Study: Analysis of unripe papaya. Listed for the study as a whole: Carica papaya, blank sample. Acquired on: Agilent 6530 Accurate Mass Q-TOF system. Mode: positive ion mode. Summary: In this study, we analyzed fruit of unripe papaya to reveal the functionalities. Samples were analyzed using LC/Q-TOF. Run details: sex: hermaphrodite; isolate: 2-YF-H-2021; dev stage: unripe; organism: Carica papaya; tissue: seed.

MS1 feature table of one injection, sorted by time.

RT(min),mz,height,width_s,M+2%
38.86,452.318,1.2e3,4,-
38.86,688.496,3.3e3,8,-
38.87,693.453,1.2e3,8,-
38.87,158.081,1.2e3,9,-
38.87,689.500,1.4e3,10,-
38.88,628.368,1.2e3,1,-
38.94,452.320,1.3e3,4,-
38.94,155.151,1.3e3,22,-
38.95,244.189,1.7e3,8,-
38.95,130.049,1.4e3,27,-
38.96,663.456,1.3e3,5,-
38.97,172.095,1.6e3,2,-
38.97,433.328,1.2e3,23,-
38.99,312.359,1.3e3,17,-
39.00,444.390,1.5e3,8,-
39.00,641.584,1.5e3,14,-
39.01,628.371,1.2e3,17,-
39.01,510.411,1.6e3,8,-
39.01,572.434,1.4e3,18,-
39.01,700.555,1.3e3,11,-
39.03,494.561,2.0e3,12,-
39.05,740.627,1.2e3,2,-
39.06,640.581,3.4e3,12,-
39.06,244.187,1.3e3,5,-
39.08,444.393,1.6e3,6,-
39.08,449.329,1.4e3,15,-
39.09,656.537,1.4e3,7,-
39.09,452.327,1.2e3,2,-
39.10,433.328,1.2e3,9,-
39.11,405.297,1.3e3,9,-
39.12,226.178,1.8e3,25,-
39.12,230.244,1.3e3,11,-
39.14,663.459,1.5e3,14,-
39.14,193.142,1.2e3,7,-
39.14,117.091,1.2e3,5,-
39.15,489.393,1.2e3,9,-
39.16,447.345,1.4e3,3,-
39.16,130.052,1.4e3,3,-
39.16,684.563,1.2e3,14,-
39.16,510.412,1.5e3,21,-
39.17,447.341,1.5e3,6,-
39.19,572.427,1.2e3,2,-
39.20,114.090,1.5e3,9,-
39.23,244.188,1.5e3,9,-
39.24,684.556,1.4e3,5,-
39.25,502.405,1.6e3,9,-
39.25,155.147,1.4e3,3,-
39.25,610.571,1.3e3,6,-
39.26,279.157,2.6e3,58,-
39.26,172.096,2.1e3,14,-
39.29,244.187,1.5e3,2,-
39.30,377.265,3.2e3,27,-
39.30,610.568,1.3e3,6,-
39.31,230.245,1.3e3,9,-
39.32,378.269,1.2e3,4,-
39.33,516.421,1.4e3,26,-
39.33,663.464,1.3e3,6,-
39.33,193.143,1.2e3,8,-
39.33,684.548,1.5e3,3,-
39.34,696.642,1.3e3,8,-
39.34,502.401,1.6e3,6,-
39.34,992.829,1.3e3,3,-
39.35,452.318,1.2e3,7,-
39.36,524.451,1.5e3,7,-
39.36,449.328,1.4e3,5,-
39.36,550.623,1.3e3,15,-
39.38,230.243,1.4e3,2,-
39.40,480.421,1.6e3,8,-
39.41,244.189,1.2e3,13,-
39.46,452.320,1.2e3,4,-
39.47,834.231,2.0e3,67,-
39.47,572.435,1.3e3,1,-
39.47,155.149,1.5e3,6,-
39.47,663.467,1.2e3,5,-
39.48,436.395,2.3e3,11,-
39.48,392.366,1.7e3,3,-
39.50,684.544,1.7e3,9,-
39.50,193.140,1.3e3,6,-
39.50,392.370,2.2e3,1,-
39.53,130.157,2.0e3,172,-
39.53,230.245,1.3e3,8,-
39.53,528.413,1.2e3,7,-
39.53,226.178,1.6e3,24,-
39.53,155.147,1.2e3,4,-
39.54,115.085,2.7e3,244,-
39.54,124.086,1.2e3,9,-
39.57,340.388,2.1e3,2,-
39.58,616.455,1.2e3,7,-
39.59,420.315,3.4e3,97,-
39.59,122.095,1.7e3,44,-
39.60,684.549,1.8e3,13,-
39.60,452.321,1.4e3,2,-
39.60,712.602,1.2e3,4,-
39.60,114.090,1.3e3,25,-
39.60,663.466,1.2e3,11,-
39.61,458.413,1.7e3,3,-
39.62,172.096,2.2e3,15,-
39.63,340.390,2.5e3,70,-
39.64,228.194,2.9e3,32,-
39.64,547.403,1.6e3,2,-
